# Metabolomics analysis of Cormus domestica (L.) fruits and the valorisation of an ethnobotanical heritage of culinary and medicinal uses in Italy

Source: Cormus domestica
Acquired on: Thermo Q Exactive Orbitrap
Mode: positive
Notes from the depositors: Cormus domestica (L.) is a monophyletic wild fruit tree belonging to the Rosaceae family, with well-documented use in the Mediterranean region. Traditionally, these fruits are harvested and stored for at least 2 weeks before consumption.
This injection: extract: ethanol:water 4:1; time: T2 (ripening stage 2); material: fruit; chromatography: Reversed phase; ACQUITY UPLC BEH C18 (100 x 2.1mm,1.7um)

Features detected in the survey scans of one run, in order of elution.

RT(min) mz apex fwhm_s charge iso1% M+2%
0.47 252.1072 4.8e6 2 - - -
0.47 133.0605 4.4e6 2 - - -
0.47 266.1230 3.3e6 3 - - -
0.47 687.1735 3.2e6 1 - - -
0.47 365.1649 3.0e6 3 - - -
0.47 132.0652 2.9e6 2 - - -
0.47 86.0598 2.6e6 2 - - -
0.47 353.0837 2.4e6 1 - - -
0.47 285.0132 2.3e6 1 - - -
0.47 100.0755 1.6e6 2 - - -
0.47 293.0629 6.2e6 2 - - -
0.47 291.1069 5.2e6 4 - - -
0.47 427.1438 3.1e6 2 - - -
0.47 345.0577 3.0e6 2 - - -
0.47 432.1705 2.8e6 3 - - -
0.47 327.1283 2.7e6 3 - - -
0.47 469.1545 2.3e6 2 - - -
0.47 282.1180 2.0e6 3 - - -
0.47 194.1019 1.8e6 4 - - -
0.47 157.0605 1.6e6 2 - - -
0.47 260.0526 1.2e6 1 - - -
0.47 505.1756 1.2e6 3 - - -
0.47 243.1184 1.1e6 3 - - -
0.47 129.0589 1.1e6 2 - - -
0.48 272.1124 1.1e7 2 1 17 -
0.48 110.0598 1.0e7 2 - - -
0.48 487.1650 8.7e6 3 1 17 -
0.48 187.0601 6.2e6 12 - - -
0.48 451.1439 3.8e6 2 - - -
0.48 286.0917 3.7e6 4 - - -
0.48 513.1209 2.7e6 3 - - -
0.48 414.1598 2.6e6 3 - - -
0.48 255.1070 1.5e6 4 - - -
0.48 223.0919 1.4e6 3 - - -
0.48 147.0437 1.3e6 5 - - -
0.48 315.1282 1.2e6 3 - - -
0.48 296.1336 7.4e6 2 - - -
0.48 191.1022 3.4e6 3 - - -
0.48 171.0760 3.0e6 2 - - -
0.48 277.0908 2.8e6 5 - - -
0.48 190.1433 2.8e6 2 - - -
0.48 339.1287 2.1e6 4 - - -
0.48 386.1653 1.8e6 4 - - -
0.48 255.0972 1.7e6 2 - - -
0.48 370.1700 1.7e6 5 - - -
0.48 457.1542 1.3e6 2 - - -
0.48 113.0706 1.3e6 1 - - -
0.48 198.0872 1.1e6 2 - - -
0.49 211.0596 6.8e6 5 1 12 -
0.49 114.0912 5.9e6 2 - - -
0.49 337.0526 4.5e6 3 - - -
0.49 256.0811 3.9e6 2 - - -
0.49 124.0390 3.8e6 3 - - -
0.49 135.0438 3.1e6 4 - - -
0.49 440.1754 2.8e6 2 - - -
0.49 178.1070 2.5e6 3 - - -
0.49 248.0842 2.3e6 4 - - -
0.49 412.1441 2.1e6 2 - - -
0.49 176.1027 1.9e6 2 - - -
0.49 167.0918 1.8e6 3 - - -
0.49 231.0261 1.7e6 5 - - -
0.49 187.1074 1.5e6 2 - - -
0.49 476.1966 1.4e6 1 - - -
0.49 263.0524 1.0e6 4 - - -
0.49 176.0914 1.0e7 3 - - -
0.49 295.1020 8.8e6 4 1 17 -
0.49 218.1019 8.5e6 3 - - -
0.49 144.1016 7.7e6 3 - - -
0.49 202.1069 6.1e6 2 - - -
0.49 217.1291 6.0e6 2 - - -
0.49 189.1229 5.9e6 2 - - -
0.49 188.1277 5.8e6 3 - - -
0.49 136.0615 5.3e6 2 - - -
0.49 278.1230 5.2e6 2 - - -
0.49 148.0964 5.0e6 3 - - -
0.49 291.1296 4.7e6 2 - - -
0.49 164.0915 4.1e6 3 - - -
0.49 351.0682 3.9e6 3 - - -
0.49 194.1172 3.7e6 2 - - -
0.49 162.1122 3.7e6 2 - - -
0.49 102.1275 3.5e6 2 - - -
0.49 232.1175 3.5e6 2 - - -
0.49 190.1069 3.3e6 3 - - -
0.49 246.0605 3.3e6 3 - - -
0.49 174.0870 3.2e6 3 - - -
0.49 259.1285 3.1e6 2 - - -
0.49 310.1127 3.0e6 2 - - -
0.49 236.1124 2.7e6 3 - - -
0.49 208.1175 2.6e6 3 - - -
0.49 332.1335 2.5e6 2 - - -
0.49 243.0495 2.5e6 6 - - -
0.49 273.0965 2.5e6 5 - - -
0.49 114.0547 2.5e6 5 - - -
0.49 125.0708 2.5e6 1 - - -
0.49 490.1758 2.2e6 3 - - -
0.49 248.1125 2.0e6 3 - - -
0.49 322.1492 1.9e6 2 - - -
0.49 143.0813 1.7e6 1 - - -
0.49 465.2071 1.6e6 1 - - -
0.49 166.1070 1.5e6 1 - - -
